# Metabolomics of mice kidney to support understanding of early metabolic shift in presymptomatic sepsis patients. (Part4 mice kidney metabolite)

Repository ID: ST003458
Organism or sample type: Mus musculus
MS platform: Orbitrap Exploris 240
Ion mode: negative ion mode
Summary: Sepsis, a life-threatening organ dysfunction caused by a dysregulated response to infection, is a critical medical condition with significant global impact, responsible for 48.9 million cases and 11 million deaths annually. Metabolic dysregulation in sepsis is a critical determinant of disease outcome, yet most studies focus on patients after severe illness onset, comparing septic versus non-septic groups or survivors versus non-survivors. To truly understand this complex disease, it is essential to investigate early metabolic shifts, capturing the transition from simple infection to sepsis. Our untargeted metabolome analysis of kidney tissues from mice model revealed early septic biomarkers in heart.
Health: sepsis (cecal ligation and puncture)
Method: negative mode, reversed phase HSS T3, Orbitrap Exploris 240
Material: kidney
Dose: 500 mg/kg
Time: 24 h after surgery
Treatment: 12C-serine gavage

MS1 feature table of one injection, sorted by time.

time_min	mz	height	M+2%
5.65	471.222	8.1e4	-
5.66	330.167	2.1e5	-
5.66	635.807	9.5e4	-
5.67	459.221	3.4e5	-
5.67	393.128	2.8e5	-
5.67	317.126	2.6e5	-
5.67	424.057	2.3e5	-
5.67	267.073	2.2e5	-
5.67	245.114	1.4e5	-
5.67	414.029	1.3e5	-
5.67	415.231	1.2e5	-
5.67	239.053	1.2e5	-
5.67	404.000	1.0e5	-
5.67	379.060	1.0e5	-
5.69	344.182	3.3e5	-
5.69	396.127	3.0e5	-
5.69	407.193	2.4e5	-
5.69	272.162	2.1e5	-
5.69	399.272	1.2e5	-
5.69	380.230	9.7e4	-
5.69	307.015	8.7e4	-
5.70	489.182	4.6e5	-
5.70	331.112	4.5e5	-
5.70	316.036	4.3e5	-
5.70	306.008	4.1e5	-
5.70	341.984	2.4e5	-
5.70	438.184	2.3e5	-
5.70	375.188	2.2e5	-
5.70	488.158	1.6e5	-
5.70	360.177	1.6e5	-
5.70	748.437	1.6e5	-
5.70	524.134	1.5e5	-
5.70	343.981	1.4e5	-
5.70	308.005	1.3e5	-
5.70	317.045	1.2e5	-
5.70	436.134	9.9e4	-
5.70	285.107	8.1e4	-
5.71	444.210	3.1e5	-
5.71	371.193	1.7e5	-
5.71	910.938	1.4e5	-
5.71	349.152	1.4e5	-
5.71	625.842	1.0e5	-
5.72	332.183	5.6e5	-
5.72	441.176	4.6e5	34
5.72	246.098	2.3e5	-
5.72	545.295	1.2e5	-
5.72	550.252	9.9e4	-
5.72	405.199	9.4e4	-
5.72	815.390	8.2e4	-
5.72	446.176	7.8e4	-
5.73	430.181	4.1e5	-
5.73	519.192	2.9e5	-
5.73	346.162	2.7e5	-
5.73	373.209	1.9e5	-
5.73	180.900	1.5e5	-
5.73	177.957	1.3e5	-
5.73	468.194	1.1e5	-
5.74	217.018	4.6e5	-
5.74	358.123	3.0e5	-
5.74	338.184	2.7e5	-
5.74	452.176	2.2e5	-
5.74	374.159	1.6e5	-
5.74	389.053	1.6e5	-
5.74	354.144	1.5e5	-
5.74	429.235	1.4e5	-
5.74	217.866	1.1e5	-
5.74	379.024	1.1e5	-
5.74	368.995	8.2e4	-
5.74	197.902	7.8e4	-
5.75	131.035	4.6e5	-
5.75	225.897	4.5e5	-
5.75	712.473	2.9e5	-
5.75	881.513	2.6e5	-
5.75	371.266	2.5e5	-
5.75	757.364	2.2e5	-
5.75	136.910	2.0e5	-
5.75	215.868	1.8e5	-
5.75	207.931	1.7e5	-
5.75	227.894	1.7e5	-
5.75	904.515	1.6e5	-
5.75	126.881	1.5e5	-
5.75	432.160	1.3e5	-
5.75	239.903	1.2e5	-
5.75	180.973	1.1e5	-
5.75	128.878	1.1e5	-
5.75	211.918	9.6e4	-
5.75	164.836	8.7e4	-
5.75	183.848	8.5e4	-
5.75	318.167	7.8e4	-
5.76	89.024	5.1e5	-
5.76	580.285	1.3e5	-
5.76	826.930	1.1e5	-
5.77	279.135	5.5e5	-
5.77	273.109	2.7e5	-
5.77	302.172	1.6e5	-
5.77	357.214	1.5e5	-
5.77	155.874	1.4e5	-
5.77	232.119	1.2e5	-
5.77	536.272	8.6e4	-
5.79	277.119	3.3e5	-
